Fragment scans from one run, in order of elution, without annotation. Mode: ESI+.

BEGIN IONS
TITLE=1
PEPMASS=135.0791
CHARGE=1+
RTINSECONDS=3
83.024 30
84.032 103
93.045 999
94.053 812
95.061 35
107.086 48
135.079 686
END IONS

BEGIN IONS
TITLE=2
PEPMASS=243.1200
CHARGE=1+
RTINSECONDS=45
70.066 185
71.050 132
81.070 184
83.049 155
84.045 170
84.960 293
85.065 132
86.097 158
95.049 263
95.086 233
98.097 133
99.044 242
109.065 199
111.044 174
119.086 197
121.065 150
123.044 228
123.081 209
137.060 145
140.047 176
147.081 134
155.071 293
157.017 259
161.096 140
165.055 178
165.092 298
175.028 174
179.071 329
179.106 176
181.050 176
201.044 141
207.067 170
207.102 307
219.054 173
225.112 185
243.120 999
END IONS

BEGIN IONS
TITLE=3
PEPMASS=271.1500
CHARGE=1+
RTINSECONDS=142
81.070 393
93.070 348
95.049 344
95.086 497
97.065 560
99.044 735
105.070 362
107.086 521
109.065 541
109.101 352
111.080 355
123.080 527
125.060 372
125.096 488
127.075 366
133.101 340
135.081 855
141.091 474
147.117 392
149.096 507
153.091 485
156.012 502
159.081 560
165.070 541
165.127 459
175.112 604
177.091 375
183.080 601
193.122 999
195.102 460
207.138 343
211.076 653
217.123 575
235.133 850
253.143 560
271.151 673
END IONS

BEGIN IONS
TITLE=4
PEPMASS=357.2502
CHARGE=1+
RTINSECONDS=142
70.065 999
112.087 624
215.059 24
357.250 204
END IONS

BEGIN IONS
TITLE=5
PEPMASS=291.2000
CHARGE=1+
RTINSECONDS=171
69.034 349
71.050 366
81.070 662
85.065 544
93.070 797
95.049 505
95.086 776
99.044 995
105.070 473
107.049 498
107.086 848
109.065 999
109.101 616
111.081 349
119.086 750
121.101 529
123.080 816
125.096 683
127.075 421
131.086 407
133.101 637
135.080 600
135.117 381
136.062 395
137.096 808
145.101 709
149.096 769
151.112 427
153.091 365
163.112 998
173.096 355
187.112 354
189.127 349
205.122 487
257.138 547
273.185 814
END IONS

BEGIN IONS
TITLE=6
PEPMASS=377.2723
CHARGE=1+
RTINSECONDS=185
69.070 462
71.049 401
81.070 614
83.049 498
85.065 450
93.070 808
95.086 723
99.044 911
105.070 407
107.086 717
109.065 762
109.101 999
111.081 431
119.086 598
121.101 792
123.081 505
125.096 775
127.075 667
127.112 476
133.101 640
135.080 573
137.096 368
145.101 425
147.117 482
149.096 429
151.112 364
153.091 458
159.117 435
163.112 366
167.070 395
171.117 374
173.133 349
179.070 391
185.132 439
189.127 390
203.143 382
END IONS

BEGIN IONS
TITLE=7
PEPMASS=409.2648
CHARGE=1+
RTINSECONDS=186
70.065 330
71.050 361
81.070 441
83.049 375
85.065 608
93.070 501
95.049 494
95.086 616
97.065 380
99.044 971
101.060 320
105.070 363
107.086 724
109.065 742
109.101 375
111.080 376
119.085 345
121.101 431
123.080 781
125.096 999
127.075 483
127.112 362
133.101 411
135.080 481
137.096 390
145.101 384
149.096 378
151.075 339
153.091 383
159.117 320
165.091 445
167.070 564
180.101 347
251.125 768
309.167 475
391.207 521
END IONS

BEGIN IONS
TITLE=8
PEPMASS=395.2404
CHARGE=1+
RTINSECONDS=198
70.066 436
71.050 202
81.070 214
83.086 290
85.065 195
93.070 287
95.049 180
95.085 224
99.044 355
107.086 341
109.065 275
109.101 230
111.080 229
112.087 211
119.086 208
121.101 240
123.081 232
125.096 555
127.075 256
127.112 357
133.101 223
135.081 179
137.096 168
143.071 210
145.101 228
147.117 176
149.096 198
151.112 166
153.091 220
155.107 223
159.117 193
163.112 168
165.091 172
262.118 246
359.210 295
395.241 999
END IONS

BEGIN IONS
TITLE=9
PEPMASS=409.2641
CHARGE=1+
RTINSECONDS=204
59.050 339
70.065 459
71.050 443
81.070 559
83.049 489
85.065 749
93.070 677
95.049 429
95.086 683
97.065 383
99.044 923
99.080 378
107.086 823
109.065 710
109.101 502
111.080 459
119.086 377
121.101 492
123.044 736
123.081 706
125.096 999
127.076 337
127.112 352
133.101 564
135.081 552
137.096 502
145.102 458
149.096 472
151.112 365
153.091 491
155.107 343
163.112 449
165.091 510
183.103 353
227.127 393
293.136 348
END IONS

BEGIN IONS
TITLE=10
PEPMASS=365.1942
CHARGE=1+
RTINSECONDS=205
71.050 50
81.070 93
83.049 81
85.065 56
93.070 81
95.049 56
95.086 118
99.044 108
107.086 86
109.065 58
109.101 63
111.081 53
113.096 46
119.086 73
121.101 86
123.042 99
123.080 67
125.096 78
133.101 68
135.080 56
135.117 48
137.096 55
139.112 48
145.101 46
149.096 53
151.112 63
155.107 58
161.097 43
163.112 49
165.091 68
167.068 68
193.122 45
209.116 44
293.211 81
347.184 93
365.194 999
END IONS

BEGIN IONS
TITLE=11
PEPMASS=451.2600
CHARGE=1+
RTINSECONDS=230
67.055 390
71.049 322
81.070 602
83.049 471
85.065 435
93.070 617
95.086 513
97.065 333
99.044 999
107.086 786
109.065 490
109.101 540
111.080 345
119.085 442
121.101 441
123.080 604
125.096 793
127.075 466
133.101 405
135.117 336
137.097 370
145.101 411
149.096 362
153.091 329
163.112 376
165.091 477
183.102 441
191.105 641
193.120 778
227.127 378
235.094 397
249.146 525
251.126 338
309.167 864
351.215 555
433.258 578
END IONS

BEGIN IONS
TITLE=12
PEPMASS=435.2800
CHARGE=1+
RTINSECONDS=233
67.055 41
81.070 67
85.065 35
93.070 71
95.086 72
97.101 40
99.044 80
107.086 88
109.065 47
109.101 59
111.080 36
119.086 55
121.101 59
123.080 63
125.096 109
127.076 37
133.101 64
135.081 50
137.096 43
145.101 46
147.117 39
149.096 50
151.112 36
153.091 70
155.107 37
163.112 47
165.091 56
167.107 52
183.102 52
191.107 42
193.123 48
209.117 41
227.128 67
293.136 54
417.267 58
435.278 999
END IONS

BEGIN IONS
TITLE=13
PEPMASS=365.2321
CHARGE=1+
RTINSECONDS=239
67.055 224
70.066 192
81.070 383
85.065 214
93.070 341
95.049 211
95.086 385
97.065 191
99.044 214
105.070 209
107.049 205
107.086 382
109.065 280
109.101 249
111.081 191
119.086 317
121.101 233
123.081 257
125.096 289
127.112 218
131.086 256
133.101 290
135.080 291
137.096 205
145.101 243
147.081 194
147.117 252
149.096 251
159.081 200
159.117 201
161.096 244
163.112 314
177.091 338
193.122 221
273.185 384
365.232 999
END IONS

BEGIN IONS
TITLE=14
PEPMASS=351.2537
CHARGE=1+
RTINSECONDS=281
67.055 517
69.070 445
70.066 445
71.086 597
79.055 325
81.070 920
83.086 356
85.065 337
91.054 338
93.070 856
95.086 999
99.044 458
99.081 609
105.070 516
107.086 899
109.065 471
109.101 535
119.086 634
121.101 605
123.081 349
125.096 540
133.101 543
135.117 478
145.101 321
147.117 666
149.096 346
149.133 369
151.112 340
161.133 457
167.107 324
181.123 351
193.122 522
259.206 382
277.216 375
317.175 400
351.253 708
END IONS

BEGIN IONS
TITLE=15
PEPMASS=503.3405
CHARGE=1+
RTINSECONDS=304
67.055 84
69.070 75
71.086 86
81.070 184
83.049 66
83.086 82
85.065 69
93.070 131
95.049 78
95.086 182
97.101 106
99.081 72
107.086 181
109.065 64
109.101 185
111.080 86
119.086 100
121.101 122
123.081 77
123.117 68
125.096 186
133.101 95
135.117 83
137.096 89
145.101 73
147.117 82
149.096 88
151.112 90
155.107 96
189.112 68
211.094 77
279.195 67
293.211 104
315.157 149
347.182 158
503.341 999
END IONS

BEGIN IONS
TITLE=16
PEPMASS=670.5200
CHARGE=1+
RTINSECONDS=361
81.070 999
93.070 744
95.049 421
95.086 931
97.065 380
99.044 763
105.070 444
107.086 767
109.065 612
109.101 660
111.081 611
119.086 706
121.101 619
123.081 497
125.060 379
125.096 713
133.101 828
135.081 413
135.117 558
137.096 524
139.075 447
145.101 560
147.117 481
149.096 596
151.112 874
153.091 485
159.117 457
165.091 537
167.107 633
183.102 872
195.102 403
209.117 695
223.133 463
267.159 733
343.228 556
361.238 917
END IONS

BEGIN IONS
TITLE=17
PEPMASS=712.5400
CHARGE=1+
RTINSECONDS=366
55.055 307
59.050 386
67.055 418
81.070 982
83.049 318
83.086 404
93.070 752
95.049 640
95.086 977
97.101 473
99.044 806
105.070 347
107.086 702
109.065 510
109.101 637
111.081 448
119.086 525
121.101 519
123.080 387
123.117 506
125.096 679
133.102 489
135.080 341
137.096 350
147.117 389
149.096 547
151.112 388
153.091 448
165.091 505
167.107 379
183.102 599
209.118 329
227.128 999
249.148 393
267.160 456
507.406 330
END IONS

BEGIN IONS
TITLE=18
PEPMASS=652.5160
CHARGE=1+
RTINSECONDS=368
81.070 893
85.065 353
93.070 686
95.086 756
99.044 558
105.070 354
107.086 618
109.065 506
109.101 483
111.080 445
119.086 644
121.101 519
123.080 356
125.096 320
127.075 660
133.101 610
135.117 438
137.096 436
145.101 537
147.117 457
149.096 450
151.112 525
157.101 374
159.117 488
165.091 609
167.107 450
183.102 999
195.101 386
209.117 495
221.117 442
221.153 349
259.170 364
261.148 335
313.272 347
343.228 321
361.239 441
END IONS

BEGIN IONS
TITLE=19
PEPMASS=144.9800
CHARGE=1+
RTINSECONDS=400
62.929 173
103.956 90
121.966 999
144.982 106
END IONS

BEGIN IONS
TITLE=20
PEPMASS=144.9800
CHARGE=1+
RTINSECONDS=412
62.930 168
103.956 101
121.966 999
144.982 76
END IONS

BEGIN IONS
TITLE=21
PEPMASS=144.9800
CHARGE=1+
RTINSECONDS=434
62.930 167
103.956 107
121.966 999
144.982 67
END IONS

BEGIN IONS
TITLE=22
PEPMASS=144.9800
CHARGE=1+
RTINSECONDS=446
62.930 156
103.956 108
121.966 999
144.982 70
END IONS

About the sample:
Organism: Homo sapiens
Mass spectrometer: Q Exactive
Study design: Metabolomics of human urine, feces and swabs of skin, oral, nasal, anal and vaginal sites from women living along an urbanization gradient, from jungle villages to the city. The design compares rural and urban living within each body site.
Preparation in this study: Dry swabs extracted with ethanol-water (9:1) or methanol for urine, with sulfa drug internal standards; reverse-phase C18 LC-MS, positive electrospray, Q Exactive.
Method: C18 positive ESI, Q Exactive
Extract: ethanol-water (9:1)
Clinical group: healthy
Material: feces
Data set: Amerindians UrbanizationGradient
MassIVE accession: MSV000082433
